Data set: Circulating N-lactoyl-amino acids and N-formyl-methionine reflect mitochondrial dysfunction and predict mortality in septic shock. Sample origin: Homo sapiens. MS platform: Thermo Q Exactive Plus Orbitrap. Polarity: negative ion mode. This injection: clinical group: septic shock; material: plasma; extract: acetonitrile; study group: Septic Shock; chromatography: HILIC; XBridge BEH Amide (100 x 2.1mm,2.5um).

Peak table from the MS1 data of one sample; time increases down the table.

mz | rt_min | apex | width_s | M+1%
131.035 | 3.72 | 5.6e5 | 13 | -
279.233 | 3.72 | 5.5e5 | 15 | -
281.249 | 3.72 | 4.9e5 | 15 | -
201.113 | 3.72 | 4.8e5 | 6 | -
248.096 | 3.72 | 4.5e5 | 6 | -
257.176 | 3.72 | 4.4e5 | 5 | -
74.025 | 3.72 | 4.4e5 | 13 | -
217.035 | 3.72 | 4.0e5 | 6 | -
181.020 | 3.72 | 3.7e5 | 5 | -
159.066 | 3.72 | 3.5e5 | 9 | -
349.044 | 3.72 | 3.3e5 | 8 | -
599.205 | 3.72 | 3.3e5 | 6 | -
187.098 | 3.72 | 3.1e5 | 8 | -
173.082 | 3.72 | 3.1e5 | 9 | -
127.015 | 3.72 | 2.3e5 | 15 | -
130.051 | 3.72 | 2.2e5 | 15 | -
174.077 | 3.72 | 2.2e5 | 6 | -
276.055 | 3.72 | 2.1e5 | 6 | -
167.066 | 3.72 | 1.9e5 | 16 | -
138.002 | 3.72 | 1.5e5 | 7 | -
123.048 | 3.72 | 1.1e5 | 11 | -
198.024 | 3.72 | 1.1e5 | 9 | -
224.052 | 3.74 | 1.1e6 | 5 | -
255.160 | 3.74 | 1.1e6 | 5 | -
129.036 | 3.74 | 1.1e6 | 6 | -
221.111 | 3.74 | 1.1e6 | 3 | -
79.957 | 3.74 | 9.1e5 | 3 | -
137.987 | 3.74 | 9.0e5 | 5 | -
142.051 | 3.74 | 7.7e5 | 13 | 11
105.053 | 3.74 | 7.5e5 | 6 | -
99.045 | 3.74 | 7.4e5 | 6 | -
196.047 | 3.74 | 6.2e5 | 5 | -
129.056 | 3.74 | 6.1e5 | 21 | -
85.030 | 3.74 | 5.6e5 | 8 | -
253.145 | 3.74 | 5.6e5 | 8 | -
167.046 | 3.74 | 5.5e5 | 6 | -
106.981 | 3.74 | 5.5e5 | 3 | -
77.016 | 3.74 | 5.4e5 | 10 | -
143.035 | 3.74 | 5.3e5 | 5 | -
199.061 | 3.74 | 5.0e5 | 5 | -
145.014 | 3.74 | 4.8e5 | 7 | -
185.046 | 3.74 | 4.5e5 | 5 | -
278.113 | 3.74 | 4.4e5 | 7 | -
125.991 | 3.74 | 4.2e5 | 5 | -
231.992 | 3.74 | 4.2e5 | 5 | -
188.093 | 3.74 | 4.1e5 | 5 | -
327.072 | 3.74 | 4.1e5 | 5 | -
229.089 | 3.74 | 4.0e5 | 3 | -
327.021 | 3.74 | 3.5e5 | 3 | -
152.002 | 3.74 | 3.5e5 | 3 | -
274.098 | 3.74 | 3.4e5 | 5 | -
182.950 | 3.74 | 3.4e5 | 9 | -
395.115 | 3.74 | 3.2e5 | 6 | -
257.035 | 3.74 | 3.2e5 | 3 | -
437.069 | 3.74 | 3.2e5 | 3 | -
277.096 | 3.74 | 2.9e5 | 7 | -
210.044 | 3.74 | 2.8e5 | 3 | -
251.021 | 3.74 | 2.7e5 | 6 | -
172.062 | 3.74 | 2.7e5 | 8 | -
220.115 | 3.74 | 2.6e5 | 3 | -
186.114 | 3.74 | 2.5e5 | 5 | -
389.103 | 3.74 | 2.1e5 | 6 | -
112.015 | 3.74 | 2.1e5 | 14 | -
157.087 | 3.74 | 2.0e5 | 14 | -
361.151 | 3.74 | 1.9e5 | 10 | -
143.071 | 3.74 | 1.6e5 | 26 | -
92.975 | 3.74 | 1.5e5 | 18 | -
151.026 | 3.74 | 1.4e5 | 8 | -
131.054 | 3.74 | 1.4e5 | 7 | -
114.056 | 3.74 | 1.3e5 | 14 | -
269.212 | 3.74 | 1.3e5 | 14 | -
171.066 | 3.74 | 1.3e5 | 11 | -
91.051 | 3.74 | 1.3e5 | 18 | -
134.865 | 3.74 | 1.2e5 | 13 | -
118.042 | 3.74 | 1.1e5 | 16 | -
328.998 | 3.74 | 1.1e5 | 9 | -
90.011 | 3.74 | 1.1e5 | 8 | -
259.130 | 3.74 | 1.1e5 | 5 | -
250.024 | 3.74 | 1.0e5 | 7 | -
113.061 | 3.74 | 1.0e5 | 7 | -
110.025 | 3.74 | 1.0e5 | 25 | -
157.062 | 3.74 | 1.0e5 | 11 | -
122.025 | 3.74 | 9.5e4 | 31 | -
73.030 | 3.76 | 1.2e6 | 13 | -
101.028 | 3.76 | 9.8e5 | 4 | -
213.058 | 3.76 | 7.3e5 | 5 | -
137.001 | 3.76 | 7.1e5 | 5 | -
202.109 | 3.76 | 6.5e5 | 5 | -
115.040 | 3.76 | 6.2e5 | 13 | -
108.045 | 3.76 | 4.3e5 | 4 | -
144.030 | 3.76 | 4.3e5 | 6 | -
84.009 | 3.76 | 4.2e5 | 6 | -
111.045 | 3.76 | 4.2e5 | 5 | -
277.110 | 3.76 | 3.1e5 | 7 | -
303.053 | 3.76 | 3.0e5 | 9 | -
247.099 | 3.76 | 2.5e5 | 5 | -
307.066 | 3.76 | 2.5e5 | 5 | -
321.155 | 3.76 | 2.5e5 | 9 | -
187.061 | 3.76 | 2.1e5 | 11 | -
100.991 | 3.76 | 2.1e5 | 4 | -
